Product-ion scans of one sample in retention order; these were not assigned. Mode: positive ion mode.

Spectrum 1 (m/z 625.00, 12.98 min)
strong (>30%): 100.0760 201.0471 279.0939 281.0519 543.1005 549.4866 575.5029
medium (5-30%): 124.0875 443.3362 544.1019

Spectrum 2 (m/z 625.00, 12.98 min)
strong (>30%): 100.0761 201.0471 279.0937 281.0521 443.3359 543.1005 549.4878 575.5031
medium (5-30%): 124.0869 544.1003

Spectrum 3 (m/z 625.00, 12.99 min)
strong (>30%): 100.0764 201.0469 279.0943 281.0522 543.1008 544.1013 549.4880
medium (5-30%): 443.3354 545.0995 575.5034

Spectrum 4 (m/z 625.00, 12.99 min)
strong (>30%): 100.0762 201.0471 279.0943 281.0525 543.1007 544.1011 545.0990
medium (5-30%): 443.3348 549.4883 575.5034

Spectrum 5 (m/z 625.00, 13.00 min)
strong (>30%): 201.0471 279.0939 543.1005 544.1013 545.0995
medium (5-30%): 100.0760 281.0521 443.3341 549.4879 575.5026

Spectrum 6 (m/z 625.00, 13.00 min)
strong (>30%): 201.0470 279.0941 543.1005 544.1014 545.0989
medium (5-30%): 100.0759 281.0515 549.4883 575.5045 604.4564

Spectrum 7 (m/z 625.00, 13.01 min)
strong (>30%): 201.0473 279.0938 543.1007 544.1011 545.0991
medium (5-30%): 100.0762 281.0514 549.4874 575.5029 604.4553

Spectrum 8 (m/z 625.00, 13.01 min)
strong (>30%): 100.0767 201.0469 279.0941 543.1004 544.1008 545.0990 604.4549
medium (5-30%): 281.0517 549.4886 575.5030

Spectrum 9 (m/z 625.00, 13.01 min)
strong (>30%): 100.0762 201.0470 279.0940 543.1006 544.1006 545.0994 575.5041 604.4562
medium (5-30%): 281.0522 549.4883

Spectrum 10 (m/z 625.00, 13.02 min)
strong (>30%): 100.0762 201.0472 250.1783 279.0945 443.3345 543.1012 549.4881 604.4552
medium (5-30%): 124.0874 575.5037

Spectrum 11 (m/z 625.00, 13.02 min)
strong (>30%): 58.0288 100.0761 124.0873 201.0474 250.1793 279.0941 604.4583
medium (5-30%): 443.3356 549.4889 575.5070

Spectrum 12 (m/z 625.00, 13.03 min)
strong (>30%): 100.0763 201.0469 250.1775 279.0941
medium (5-30%): 124.0873 413.3252 443.3342 549.4872 575.5020 604.4565

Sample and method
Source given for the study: cover crops
Material: root exudate
Method: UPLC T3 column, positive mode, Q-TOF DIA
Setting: hydroponic
Dataset: CoverCrop RootExudates LCMS/MS DIA
MassIVE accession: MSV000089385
